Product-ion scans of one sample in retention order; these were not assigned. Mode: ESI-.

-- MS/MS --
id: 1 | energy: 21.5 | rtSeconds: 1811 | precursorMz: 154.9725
#peak_mz  RA
58.9898  12
60.9856  30
68.9942  18
111.0802  3
112.9842  100
154.9724  2

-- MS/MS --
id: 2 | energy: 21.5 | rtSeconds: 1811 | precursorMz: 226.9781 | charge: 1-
#peak_mz  RA
68.9942  8
112.9841  100

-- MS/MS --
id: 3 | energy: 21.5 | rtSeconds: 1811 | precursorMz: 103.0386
#peak_mz  RA
57.0330  100
59.0487  30
73.8898  6
103.0386  27

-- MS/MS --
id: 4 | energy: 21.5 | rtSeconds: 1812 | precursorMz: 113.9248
#peak_mz  RA
57.0330  4
59.0485  5
68.9942  100
69.9976  82
113.9249  30

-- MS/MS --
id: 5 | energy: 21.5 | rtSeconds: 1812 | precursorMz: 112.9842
#peak_mz  RA
68.9942  100
112.9841  10

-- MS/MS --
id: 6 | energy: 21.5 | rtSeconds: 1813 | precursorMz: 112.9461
#peak_mz  RA
59.0487  2
68.9942  100

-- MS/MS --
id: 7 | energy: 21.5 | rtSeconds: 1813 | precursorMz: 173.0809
#peak_mz  RA
59.0122  6
76.9574  7
78.9530  12
111.0802  53
112.9839  18
124.1315  6
129.8779  10
173.0809  100

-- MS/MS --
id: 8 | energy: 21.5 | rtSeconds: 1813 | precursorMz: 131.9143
#peak_mz  RA
52.7184  5
53.4319  4
55.2736  5
71.2315  5
71.2349  5
71.2386  20
75.7630  5
99.9241  12
115.9193  100
130.2564  5

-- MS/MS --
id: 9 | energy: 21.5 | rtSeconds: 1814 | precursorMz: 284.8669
#peak_mz  RA
112.9842  13
158.8891  10
252.8768  100
284.8672  5

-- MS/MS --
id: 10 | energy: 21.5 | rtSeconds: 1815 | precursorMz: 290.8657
#peak_mz  RA
164.8881  9
258.8756  100
290.8659  4

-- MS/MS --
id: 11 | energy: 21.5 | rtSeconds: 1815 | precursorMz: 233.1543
#peak_mz  RA
83.0486  2
112.9843  10
138.9987  29
147.9256  2
157.8841  2
159.8935  2
162.0323  1
185.0749  2
188.9416  6
200.9396  6
201.8783  4
201.9403  8
233.1543  100

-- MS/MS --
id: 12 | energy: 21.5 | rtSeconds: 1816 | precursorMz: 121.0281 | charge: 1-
#peak_mz  RA
55.9624  2
69.0512  3
75.0866  3
87.9354  2
121.0281  100

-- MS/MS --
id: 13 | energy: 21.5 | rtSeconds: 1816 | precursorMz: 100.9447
#peak_mz  RA
51.0625  2
55.9127  3
69.8936  2
71.0117  12
75.0508  2
100.9445  100

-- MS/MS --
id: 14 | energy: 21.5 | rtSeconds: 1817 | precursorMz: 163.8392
#peak_mz  RA
81.9192  5
119.0494  6
120.0437  7
163.8392  100

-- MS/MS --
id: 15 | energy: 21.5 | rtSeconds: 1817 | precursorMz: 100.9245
#peak_mz  RA
82.0359  4
100.9245  100

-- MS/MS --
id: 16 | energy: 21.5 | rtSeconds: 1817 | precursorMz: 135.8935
#peak_mz  RA
54.0126  5
75.9557  6
135.8935  100

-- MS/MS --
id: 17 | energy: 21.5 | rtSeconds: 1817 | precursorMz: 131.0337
#peak_mz  RA
52.9580  23
85.0646  24
87.0436  100
99.9242  67
113.9249  63
131.0339  39

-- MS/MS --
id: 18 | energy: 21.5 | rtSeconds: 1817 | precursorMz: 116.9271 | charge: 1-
#peak_mz  RA
70.9125  1
73.0279  1
99.9243  9
100.9246  1
116.9271  100

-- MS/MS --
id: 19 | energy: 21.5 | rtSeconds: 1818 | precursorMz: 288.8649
#peak_mz  RA
69.8809  5
162.8871  11
256.8749  100
288.8642  4

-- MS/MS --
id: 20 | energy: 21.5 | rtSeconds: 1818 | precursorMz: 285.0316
#peak_mz  RA
112.9841  13
158.8891  9
252.8769  100

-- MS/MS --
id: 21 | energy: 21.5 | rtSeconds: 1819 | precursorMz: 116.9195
#peak_mz  RA
73.0278  11
99.9243  100
100.9245  10

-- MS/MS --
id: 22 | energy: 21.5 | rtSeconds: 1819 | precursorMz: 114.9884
#peak_mz  RA
68.9942  100
83.9861  8
97.9298  26
99.9243  79
114.9885  15

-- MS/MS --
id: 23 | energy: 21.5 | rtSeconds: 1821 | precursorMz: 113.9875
#peak_mz  RA
57.0330  5
59.0487  5
68.9942  100
69.9976  97
97.9298  5
113.9877  24

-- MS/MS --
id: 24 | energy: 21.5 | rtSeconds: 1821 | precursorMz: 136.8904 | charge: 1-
#peak_mz  RA
54.0830  2
70.9270  8
70.9313  4
93.0329  9
93.0443  10
107.9791  2
136.8905  100

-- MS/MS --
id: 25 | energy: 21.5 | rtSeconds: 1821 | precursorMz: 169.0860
#peak_mz  RA
56.0346  5
69.0331  5
71.0486  8
125.0596  10
125.0958  100
134.8645  6
169.0858  39

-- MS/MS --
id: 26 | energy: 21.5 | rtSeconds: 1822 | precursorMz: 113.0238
#peak_mz  RA
59.0487  2
68.9942  100

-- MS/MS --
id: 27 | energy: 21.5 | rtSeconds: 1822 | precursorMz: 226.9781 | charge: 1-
#peak_mz  RA
68.9942  8
112.9842  100

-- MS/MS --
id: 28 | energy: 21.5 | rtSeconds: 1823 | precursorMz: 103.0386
#peak_mz  RA
57.0331  100
59.0487  20
103.0386  18

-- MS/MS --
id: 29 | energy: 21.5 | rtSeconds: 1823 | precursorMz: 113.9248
#peak_mz  RA
57.0329  2
59.0487  4
66.0525  2
68.9942  100
69.9976  81
97.9301  5
113.9248  24

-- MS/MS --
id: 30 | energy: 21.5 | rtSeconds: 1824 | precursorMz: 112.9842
#peak_mz  RA
68.9942  100
112.9842  10

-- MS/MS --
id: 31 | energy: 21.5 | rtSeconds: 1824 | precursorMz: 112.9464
#peak_mz  RA
59.0487  2
68.9942  100

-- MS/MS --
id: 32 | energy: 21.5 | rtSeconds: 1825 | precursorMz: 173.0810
#peak_mz  RA
76.9575  6
78.9530  7
100.8497  5
111.0801  44
112.9684  6
112.9841  15
129.8777  11
173.0809  100

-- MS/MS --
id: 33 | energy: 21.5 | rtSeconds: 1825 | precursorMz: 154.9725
#peak_mz  RA
58.9899  11
60.9856  25
68.9942  15
97.0846  2
111.0803  3
112.9842  100

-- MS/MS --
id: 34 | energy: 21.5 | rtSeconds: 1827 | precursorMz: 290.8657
#peak_mz  RA
164.8880  10
258.8756  100
290.8653  3

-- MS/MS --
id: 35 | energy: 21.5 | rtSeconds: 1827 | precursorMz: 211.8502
#peak_mz  RA
118.9225  6
179.8583  100
180.8584  51
211.8485  17

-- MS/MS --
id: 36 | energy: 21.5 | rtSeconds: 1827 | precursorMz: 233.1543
#peak_mz  RA
83.0486  3
112.9842  9
137.0028  3
138.9987  27
159.8924  5
188.9413  5
200.9393  7
201.8792  3
201.9397  9
233.1543  100

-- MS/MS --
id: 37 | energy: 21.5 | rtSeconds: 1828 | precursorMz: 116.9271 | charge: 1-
#peak_mz  RA
70.9156  1
73.0279  1
99.9243  9
100.9243  1
116.9271  100

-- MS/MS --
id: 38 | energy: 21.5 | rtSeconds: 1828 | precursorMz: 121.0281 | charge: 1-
#peak_mz  RA
65.3007  2
70.6032  5
70.6073  16
96.2187  2
121.0281  100

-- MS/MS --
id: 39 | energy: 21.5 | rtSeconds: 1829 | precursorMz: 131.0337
#peak_mz  RA
52.9993  23
85.0642  33
87.0436  100
99.9244  35
113.9248  100
131.0339  49

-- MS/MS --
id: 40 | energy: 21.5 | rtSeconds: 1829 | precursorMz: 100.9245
#peak_mz  RA
57.0876  3
71.0376  9
71.0417  9
100.9245  100

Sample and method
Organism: Solanum lycopersicum
Instrument: Thermo Q Exactive Plus Orbitrap
Preparation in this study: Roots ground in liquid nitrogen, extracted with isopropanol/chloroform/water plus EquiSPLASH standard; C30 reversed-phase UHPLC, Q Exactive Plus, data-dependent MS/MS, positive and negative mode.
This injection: material: roots; treatment: control (no waterlogging); strain: Moneymaker; extract: isopropanol/chloroform/methanol lipid extraction; method: C30 reversed phase, negative mode
Study: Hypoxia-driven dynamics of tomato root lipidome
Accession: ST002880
